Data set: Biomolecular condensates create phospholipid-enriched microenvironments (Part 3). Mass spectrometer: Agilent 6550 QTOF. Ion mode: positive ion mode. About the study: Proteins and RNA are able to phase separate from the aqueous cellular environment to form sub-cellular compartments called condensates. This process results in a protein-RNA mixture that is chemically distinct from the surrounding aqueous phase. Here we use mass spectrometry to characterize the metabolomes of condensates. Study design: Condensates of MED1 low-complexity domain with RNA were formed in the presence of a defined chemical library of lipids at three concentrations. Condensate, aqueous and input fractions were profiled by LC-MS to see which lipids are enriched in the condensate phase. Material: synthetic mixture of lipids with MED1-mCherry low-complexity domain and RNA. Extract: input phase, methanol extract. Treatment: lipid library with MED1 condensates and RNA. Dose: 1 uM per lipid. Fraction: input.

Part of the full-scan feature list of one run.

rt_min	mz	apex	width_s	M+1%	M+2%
26.48	310.230	1.1e5	17	-	-
26.48	169.080	8.0e4	17	-	-
26.48	238.111	7.3e4	17	-	-
26.48	236.167	7.2e4	17	-	-
26.48	279.187	4.6e4	15	18	-
26.51	325.197	9.8e5	17	21	-
26.51	203.101	2.3e5	17	-	-
26.51	197.148	8.3e4	17	-	-
26.51	269.134	5.3e4	17	-	-
26.57	293.094	1.9e6	17	-	-
26.57	293.170	1.4e6	17	-	-
26.57	277.175	5.7e5	17	-	-
26.57	315.075	3.1e5	17	-	-
26.57	309.201	2.1e5	17	-	-
26.57	312.184	1.8e5	17	-	-
26.57	322.128	1.6e5	17	-	-
26.57	295.197	1.3e5	17	-	-
26.57	249.103	9.6e4	17	-	-
26.57	253.138	7.0e4	17	-	-
26.57	118.081	7.0e4	17	-	-
26.57	265.175	6.1e4	17	-	-
26.59	225.151	1.3e6	154	-	-
26.59	223.207	3.9e5	154	-	-
26.59	312.191	1.8e5	154	-	-
26.59	219.139	1.6e5	154	-	-
26.59	252.242	7.3e4	154	-	-
26.66	255.124	5.4e4	154	-	-
26.66	149.061	4.6e4	154	-	-
26.67	325.203	9.7e5	154	22	-
26.67	237.114	4.9e5	154	-	-
26.67	235.171	4.2e5	154	17	-
26.67	169.087	8.2e4	154	-	-
26.67	257.176	6.5e4	154	-	-
26.71	293.177	1.3e6	154	19	-
26.71	311.188	9.3e5	154	-	-
26.71	277.182	5.7e5	154	-	-
26.71	239.164	7.3e4	154	-	-
26.71	269.140	5.5e4	156	-	-
26.72	226.153	1.9e5	154	-	-
26.72	165.056	5.1e4	154	-	-
26.77	238.226	4.5e4	154	-	-
26.86	310.237	1.1e5	154	-	-
26.94	249.110	9.3e4	154	-	-
26.99	149.024	8.9e4	154	-	-
27.07	209.118	1.2e5	154	-	-
27.22	209.154	5.5e4	154	-	-
27.34	267.160	4.3e4	154	-	-
27.52	215.129	4.2e4	154	-	-
27.85	238.117	7.6e4	154	-	-
28.36	115.040	4.9e4	154	-	-
28.51	177.089	4.3e4	154	-	-
28.68	160.061	5.1e4	154	-	-
28.69	307.116	8.3e6	154	12	2
28.69	293.100	2.7e6	154	11	-
28.69	315.082	3.1e5	154	-	-
28.69	197.155	9.1e4	154	-	-
28.71	321.131	1.3e6	154	13	-
28.74	235.094	2.0e5	154	-	-
28.77	295.105	5.6e4	154	-	-
28.86	315.076	3.1e5	6	-	-
28.86	235.088	1.9e5	6	-	-
28.86	226.147	1.7e5	6	-	-
28.86	295.197	1.2e5	6	-	-
28.86	310.231	1.0e5	6	-	-
28.86	253.139	6.5e4	6	18	-
28.86	257.170	5.9e4	6	-	-
28.87	307.110	8.3e6	6	11	2
28.87	293.171	1.3e6	6	19	-
28.87	325.197	9.0e5	6	21	-
28.87	311.182	8.6e5	6	20	3
28.87	221.113	7.2e5	6	15	2
28.87	294.202	5.1e5	6	-	-
28.87	277.176	5.0e5	6	19	-
28.87	223.201	3.6e5	6	17	-
28.87	310.199	2.0e5	6	-	-
28.87	309.201	1.8e5	6	-	-
28.87	209.112	1.1e5	6	15	-
28.87	169.081	7.2e4	6	-	-
28.87	118.081	5.9e4	6	-	-
28.87	59.055	5.8e4	6	-	-
28.87	160.055	5.3e4	6	-	-
28.87	209.148	5.2e4	6	-	-
28.89	321.125	1.3e6	6	13	-
28.89	251.232	3.3e5	6	-	-
28.89	161.091	2.3e5	6	12	-
28.89	203.101	2.0e5	6	-	-
28.89	219.133	1.4e5	6	16	-
28.89	343.107	1.3e5	6	-	-
28.89	292.109	6.5e4	6	-	-
28.89	238.138	5.4e4	6	-	-
28.89	265.175	5.3e4	6	20	-
28.89	269.134	4.9e4	6	-	-
28.89	165.086	4.8e4	6	-	-
28.89	115.034	4.7e4	6	-	-
28.91	293.094	2.7e6	6	-	-
28.91	235.164	3.7e5	6	17	-
28.91	279.155	6.9e4	6	-	-
28.91	291.190	5.0e4	6	-	-
